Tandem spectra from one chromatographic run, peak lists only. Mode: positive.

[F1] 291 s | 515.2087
395.255=1000|142.938=663|396.259=316|435.250=115|436.248=82|133.086=56|73.028=47|417.231=45|251.078=44|418.242=38

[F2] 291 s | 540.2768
162.111=1000|133.087=110|481.203=102|337.161=92|538.338=91|255.209=87|465.249=76|355.260=74|439.232=74|288.163=72

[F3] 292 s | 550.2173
527.198=1000|447.241=825|528.203=324|509.185=291|545.210=252|411.220=235|429.231=232|448.247=214|408.291=167|337.251=147

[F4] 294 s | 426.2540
353.248=1000|335.236=466|371.256=344|354.252=201|245.155=180|271.167=154|389.269=152|372.262=111|417.247=89|336.243=66

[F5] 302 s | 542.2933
162.110=1000|89.057=152|133.081=106|483.206=106|163.114=96|124.078=73|339.171=61|135.112=57|233.068=54|340.172=54

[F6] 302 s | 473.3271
133.099=1000|471.309=826|95.083=805|93.067=544|107.083=523|149.130=517|304.263=510|407.307=483|203.175=477|203.139=470

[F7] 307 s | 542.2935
162.112=1000|166.053=186|89.060=100|440.316=95|133.086=69|483.220=68|163.115=67|504.316=59|339.272=56|339.174=48

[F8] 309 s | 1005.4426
631.153=1000|133.085=354|632.158=341|177.110=209|89.058=194|1005.436=190|221.138=151|166.089=98|633.149=91|357.277=90

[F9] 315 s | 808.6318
133.080=1000|89.055=578|177.105=492|124.075=323|102.063=281|144.070=191|87.040=176|188.095=170|146.086=161|221.131=154

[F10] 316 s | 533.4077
133.080=1000|89.057=933|177.106=550|73.025=544|102.063=522|530.325=448|124.075=386|531.333=377|80.051=316|87.042=270

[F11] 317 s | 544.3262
133.083=1000|89.057=624|102.064=452|177.109=355|124.078=268|80.053=267|73.026=254|526.301=235|162.108=208|397.265=168

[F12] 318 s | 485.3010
162.109=1000|89.058=123|437.256=105|163.112=100|426.185=91|413.294=81|73.025=79|324.158=65|133.084=54|239.172=43

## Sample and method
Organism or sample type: Homo sapiens
Mass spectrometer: maXis
Preparation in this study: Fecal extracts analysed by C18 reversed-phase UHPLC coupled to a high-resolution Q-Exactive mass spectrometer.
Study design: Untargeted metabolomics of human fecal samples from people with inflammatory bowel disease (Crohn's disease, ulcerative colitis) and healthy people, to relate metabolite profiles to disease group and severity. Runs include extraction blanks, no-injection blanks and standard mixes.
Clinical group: Crohn's disease
Material: feces
Dataset: IBD Severity Part 2 Human Samples
Repository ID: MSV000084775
